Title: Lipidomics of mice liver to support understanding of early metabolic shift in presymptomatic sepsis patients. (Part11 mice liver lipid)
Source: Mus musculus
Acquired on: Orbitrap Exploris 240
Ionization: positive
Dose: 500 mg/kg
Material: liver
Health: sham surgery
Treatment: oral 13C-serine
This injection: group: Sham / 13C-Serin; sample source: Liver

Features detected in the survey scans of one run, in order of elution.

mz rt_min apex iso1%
891.232 8.03 6.7e5 61
268.978 8.03 4.7e5 -
925.427 8.03 3.5e5 91
653.125 8.03 3.2e5 -
225.043 8.03 2.8e5 -
308.026 8.03 2.4e5 -
231.071 8.03 2.3e5 -
231.570 8.03 1.9e5 -
223.064 8.03 1.8e5 -
685.480 8.03 1.7e5 -
945.199 8.04 1.2e6 78
925.149 8.04 1.0e6 87
925.173 8.04 9.5e5 93
743.174 8.04 8.0e5 73
890.234 8.04 7.2e5 -
299.062 8.04 4.4e5 -
925.115 8.04 3.8e5 88
949.196 8.04 3.7e5 42
285.010 8.04 3.0e5 -
214.918 8.04 2.7e5 -
424.364 8.04 2.4e5 -
704.518 8.04 2.0e5 -
1024.341 8.04 2.0e5 -
862.447 8.04 1.9e5 -
965.296 8.05 1.3e6 -
359.029 8.05 6.3e5 33
833.223 8.05 3.3e5 -
654.125 8.05 2.9e5 -
847.604 8.05 2.9e5 -
445.120 8.05 2.4e5 -
788.480 8.05 1.9e5 -
902.454 8.05 1.8e5 -
231.321 8.05 1.8e5 -
810.502 8.06 7.9e5 -
872.471 8.06 7.2e5 55
778.538 8.06 5.5e5 -
834.224 8.06 3.0e5 -
274.274 8.06 2.7e5 -
835.224 8.06 2.6e5 -
805.555 8.06 2.4e5 -
476.306 8.06 1.9e5 -
227.449 8.06 1.9e5 -
906.314 8.06 1.9e5 -
745.174 8.07 4.6e5 52
934.442 8.07 3.1e5 52
786.014 8.07 3.0e5 -
940.460 8.07 3.0e5 -
371.101 8.07 2.9e5 -
804.551 8.07 2.7e5 -
625.518 8.07 2.0e5 -
227.452 8.07 1.9e5 -
850.489 8.08 6.7e5 66
744.553 8.08 3.7e5 71
950.283 8.08 3.6e5 -
814.572 8.08 1.5e5 -
239.149 8.08 1.5e5 -
804.488 8.09 9.5e5 52
840.629 8.09 4.4e5 34
629.551 8.09 2.7e5 -
878.492 8.09 1.7e5 -
791.531 8.09 1.6e5 -
906.606 8.10 1.3e6 45
756.622 8.10 8.7e5 25
779.543 8.10 3.3e5 -
889.579 8.10 3.1e5 66
911.564 8.10 2.1e5 -
432.280 8.10 2.0e5 -
826.474 8.10 1.6e5 -
371.240 8.11 7.6e5 -
811.505 8.11 4.5e5 -
840.463 8.11 2.3e5 -
856.583 8.11 2.2e5 -
394.316 8.11 1.8e5 -
572.437 8.11 1.7e5 -
387.214 8.11 1.6e5 -
839.627 8.13 7.1e5 -
818.565 8.13 6.3e5 56
995.603 8.13 4.9e5 80
785.513 8.13 3.1e5 -
913.290 8.13 2.4e5 -
864.526 8.13 2.1e5 -
1002.429 8.13 1.7e5 -
859.184 8.14 4.8e5 68
930.605 8.14 2.2e5 -
857.185 8.15 9.3e5 -
791.573 8.15 6.8e5 -
874.161 8.15 5.2e5 -
512.416 8.15 2.1e5 51
762.500 8.15 1.7e5 -
866.245 8.15 1.6e5 -
747.152 8.15 1.6e5 -
894.277 8.16 1.0e6 83
1482.053 8.16 5.8e5 102
875.159 8.16 4.9e5 47
600.499 8.16 4.7e5 51
245.100 8.16 1.8e5 -
746.156 8.16 1.7e5 -
817.192 8.17 7.0e5 77
628.530 8.17 3.9e5 37
649.476 8.17 3.0e5 42
745.153 8.17 2.1e5 -
968.542 8.17 1.8e5 -
730.540 8.18 8.7e5 42
846.541 8.18 6.4e5 44
300.145 8.18 5.8e5 -
898.274 8.18 2.2e5 -
584.474 8.18 1.7e5 -
344.228 8.18 1.7e5 -
605.455 8.18 1.7e5 -
369.352 8.18 1.6e5 -
837.613 8.18 1.4e5 -
858.185 8.19 6.8e5 -
1432.038 8.19 4.9e5 66
413.801 8.19 3.2e5 -
823.462 8.19 2.4e5 -
470.369 8.19 1.8e5 -
890.445 8.19 1.7e5 -
891.544 8.19 1.6e5 -
575.504 8.19 1.5e5 -
804.536 8.19 1.5e5 -
822.541 8.20 1.1e6 57
656.562 8.20 5.9e5 48
873.160 8.20 5.8e5 -
760.488 8.20 5.3e5 42
754.474 8.20 5.2e5 42
789.609 8.20 3.7e5 61
396.332 8.20 1.4e5 -
719.532 8.21 1.3e6 -
800.474 8.21 4.6e5 50
940.546 8.21 2.0e5 -
558.422 8.21 1.6e5 -
936.523 8.21 1.5e5 -
735.497 8.22 6.2e5 58
822.458 8.22 4.1e5 -
788.558 8.22 4.0e5 55
826.596 8.22 3.3e5 79
874.555 8.22 2.7e5 -
228.105 8.22 2.1e5 -
791.539 8.22 1.7e5 -
1164.137 8.22 1.7e5 116
751.470 8.23 6.4e5 62
868.537 8.23 3.2e5 49
818.278 8.23 1.9e5 -
414.304 8.23 1.7e5 -
792.551 8.24 5.5e5 58
742.197 8.26 2.5e5 71
770.571 8.26 1.5e5 69
776.232 8.27 8.5e5 76
804.264 8.27 4.1e5 -
741.194 8.27 3.1e5 -
806.263 8.27 3.0e5 42
805.265 8.28 3.4e5 -
770.509 8.29 3.6e5 52
524.504 8.31 4.9e5 -
506.493 8.31 3.6e5 -
546.486 8.31 3.5e5 37
911.218 8.32 2.2e5 84
918.607 8.33 4.8e5 54
910.218 8.33 2.2e5 -
597.593 8.33 1.9e5 -
700.234 8.36 6.2e5 63
525.507 8.36 2.0e5 -
507.496 8.36 1.7e5 -
838.561 8.39 2.7e5 50
792.591 8.40 8.1e5 -
814.562 8.40 2.7e5 48
860.616 8.40 1.6e5 61
661.480 8.41 7.6e5 47
677.454 8.41 6.5e5 53
684.557 8.41 4.4e5 45
800.520 8.41 1.7e5 48
656.525 8.42 5.9e5 42
795.568 8.42 1.7e5 -
539.446 8.43 1.8e5 -
916.459 8.43 1.4e5 -
818.566 8.44 7.2e5 55
792.553 8.44 4.8e5 59
793.595 8.44 4.1e5 -
780.489 8.44 2.9e5 55
540.450 8.44 2.3e5 48
815.628 8.44 2.0e5 61
1484.070 8.44 1.7e5 90
523.452 8.44 1.6e5 39
812.607 8.46 8.0e5 27
786.503 8.46 4.5e5 50
826.490 8.46 3.9e5 57
638.270 8.46 2.8e5 54
833.586 8.46 1.9e5 -
718.575 8.46 1.6e5 -
848.472 8.47 3.6e5 56
426.809 8.49 1.9e5 -
774.544 8.50 1.0e6 50
584.504 8.51 1.2e6 39
561.428 8.52 4.8e5 40
598.522 8.52 4.2e5 50
577.402 8.52 4.0e5 50
597.499 8.52 3.3e5 -
596.169 8.55 2.6e5 58
822.601 8.57 5.9e5 54
590.478 8.57 1.8e5 45
804.552 8.58 1.8e5 48
779.615 8.60 2.7e5 47
742.575 8.63 4.4e5 43
282.905 8.63 3.3e5 -
288.922 8.65 3.1e5 -
564.454 8.66 7.7e5 40
954.153 8.66 3.7e5 85
1010.216 8.66 1.6e5 97
982.184 8.67 2.2e5 78
750.544 8.68 2.1e5 54
700.235 8.69 4.3e5 65
754.539 8.73 2.9e5 56
711.566 8.77 1.8e5 45
794.567 8.79 2.6e5 48
832.583 8.79 2.4e5 -
788.520 8.79 2.3e5 55
740.521 8.79 1.8e5 -
350.893 8.83 2.4e5 -
906.606 8.84 3.3e5 44
523.451 8.85 2.1e5 -
701.456 8.85 1.6e5 51
220.935 8.86 1.5e5 -
685.480 8.87 2.4e5 47
581.454 8.88 4.3e5 -
727.470 8.88 3.7e5 50
711.496 8.88 3.7e5 -
680.525 8.88 2.3e5 53
708.554 8.88 2.0e5 35
706.541 8.91 5.0e5 48
1161.233 8.91 1.7e5 114
712.499 8.92 2.1e5 43
768.493 8.93 1.6e5 -
1105.171 8.94 4.9e5 100
746.509 8.94 4.8e5 68
1104.170 8.94 4.4e5 -
1160.232 8.94 1.9e5 -
1133.203 8.94 1.4e5 -
762.476 8.95 1.8e5 47
597.428 8.95 1.7e5 -
582.458 8.96 1.8e5 -
1107.169 8.97 3.3e5 59
818.278 8.97 1.4e5 -
820.623 8.98 2.4e5 47
387.215 8.98 1.4e5 -
808.584 8.99 1.2e6 45
832.582 8.99 5.3e5 67
764.522 8.99 5.1e5 -
835.685 8.99 4.4e5 -
368.425 8.99 1.6e5 -
997.618 8.99 1.6e5 -
798.600 9.00 1.2e6 55
914.541 9.00 3.6e5 -
954.550 9.00 3.2e5 -
921.564 9.00 2.5e5 64
501.756 9.00 2.3e5 -
1068.541 9.00 1.8e5 -
587.367 9.00 1.7e5 -
918.554 9.02 1.1e6 -
990.563 9.02 6.3e5 -
857.083 9.02 5.6e5 -
859.591 9.02 4.7e5 -
893.658 9.02 3.9e5 39
853.574 9.02 3.3e5 133
976.524 9.02 2.4e5 -
924.571 9.03 7.9e5 58
927.249 9.03 4.1e5 77
846.091 9.03 3.6e5 -
892.653 9.03 3.2e5 -
956.281 9.03 2.9e5 49
208.653 9.03 2.6e5 -
970.513 9.03 1.6e5 -
732.548 9.03 1.5e5 -
208.898 9.03 1.5e5 -
1018.556 9.04 4.5e5 51
986.540 9.04 4.2e5 73
718.535 9.04 2.3e5 -
887.568 9.04 2.2e5 107
955.554 9.04 2.2e5 -
982.313 9.04 2.0e5 -
704.518 9.04 1.8e5 -
208.904 9.04 1.7e5 -
227.449 9.04 1.6e5 -
907.689 9.04 1.4e5 -
919.558 9.05 6.4e5 36
436.778 9.05 6.1e5 63
891.211 9.05 4.0e5 65
991.566 9.05 3.0e5 93
1054.528 9.05 2.7e5 -
714.250 9.05 2.2e5 -
915.546 9.05 2.2e5 -
770.560 9.05 2.1e5 -
405.786 9.05 1.8e5 -
502.258 9.05 1.5e5 -
878.638 9.05 1.5e5 -
203.086 9.06 5.5e5 -
1045.204 9.06 4.1e5 -
776.520 9.06 3.2e5 -
941.558 9.06 3.2e5 60
916.543 9.06 2.5e5 -
954.281 9.06 2.4e5 -
745.550 9.06 2.1e5 -
396.332 9.06 1.9e5 -
903.576 9.06 1.8e5 -
984.312 9.06 1.7e5 -
977.523 9.06 1.6e5 -
208.647 9.06 1.6e5 -
935.540 9.06 1.5e5 -
203.081 9.07 2.4e5 -
822.599 9.07 2.0e5 -
715.250 9.07 1.7e5 -
792.553 9.08 1.3e6 55
1044.203 9.08 3.4e5 -
908.522 9.08 2.8e5 -
846.594 9.08 2.0e5 -
848.515 9.08 1.5e5 -
584.473 9.08 1.4e5 -
751.547 9.09 9.1e5 -
730.538 9.09 2.6e5 -
955.283 9.09 1.9e5 -
499.314 9.09 1.5e5 -
882.601 9.09 1.5e5 -
772.527 9.10 5.8e5 50
371.240 9.11 5.1e5 -
1046.204 9.11 3.2e5 -
790.536 9.11 1.6e5 45
824.540 9.12 1.6e5 66
768.553 9.14 9.0e5 54
818.523 9.16 3.1e5 37
840.574 9.16 2.9e5 68
752.552 9.17 2.9e5 -
792.593 9.17 2.1e5 62
637.480 9.18 5.7e5 45
653.454 9.18 3.9e5 46
660.557 9.18 3.1e5 45
519.460 9.18 2.0e5 -
806.568 9.19 1.1e6 -
490.426 9.19 6.2e5 37
632.525 9.19 6.0e5 50
473.399 9.19 2.9e5 39
764.522 9.19 2.5e5 -
546.488 9.20 4.8e5 42
518.457 9.21 5.5e5 -
770.605 9.21 3.3e5 47
532.473 9.22 2.4e5 -
594.243 9.24 1.5e5 55
581.454 9.27 4.9e5 41
220.935 9.27 1.5e5 -
597.429 9.27 1.5e5 -
1194.817 9.29 3.4e5 84
1222.849 9.29 1.5e5 54
1215.747 9.30 3.3e5 81
523.451 9.31 2.1e5 -
1217.751 9.33 1.6e5 -
793.556 9.36 4.3e5 48
711.576 9.39 1.2e6 -
700.527 9.39 4.7e5 52
832.582 9.39 3.2e5 -
738.603 9.40 2.3e5 55
919.555 9.40 2.1e5 -
723.570 9.40 1.8e5 -
834.219 9.41 3.1e5 70
760.238 9.41 2.2e5 -
709.553 9.41 2.0e5 -
464.748 9.41 1.7e5 -
565.353 9.41 1.4e5 -
708.556 9.41 1.4e5 -
724.588 9.42 8.3e5 58
712.579 9.42 3.1e5 41
742.539 9.42 3.0e5 71
814.553 9.42 2.6e5 -
570.457 9.42 2.3e5 -
866.526 9.42 1.8e5 -
1042.484 9.42 1.6e5 -
944.539 9.43 3.6e5 -
880.534 9.43 3.4e5 -
1447.073 9.43 2.4e5 136
833.586 9.43 1.9e5 -
819.639 9.43 1.9e5 -
399.770 9.44 4.6e5 55
813.551 9.44 3.2e5 84
847.546 9.44 2.5e5 -
704.514 9.44 2.5e5 -
685.552 9.44 2.4e5 -
829.559 9.44 1.8e5 -
763.640 9.44 1.7e5 -
783.523 9.44 1.5e5 -
609.380 9.44 1.4e5 -
730.538 9.46 1.0e6 58
822.599 9.46 3.8e5 73
771.574 9.46 3.4e5 94
840.527 9.46 3.2e5 59
980.515 9.46 2.7e5 66
757.621 9.46 2.1e5 -
470.369 9.46 1.7e5 -
977.510 9.46 1.4e5 -
844.537 9.47 1.3e6 45
798.600 9.47 9.1e5 57
916.548 9.47 6.3e5 57
912.527 9.47 5.6e5 57
779.560 9.47 5.1e5 108
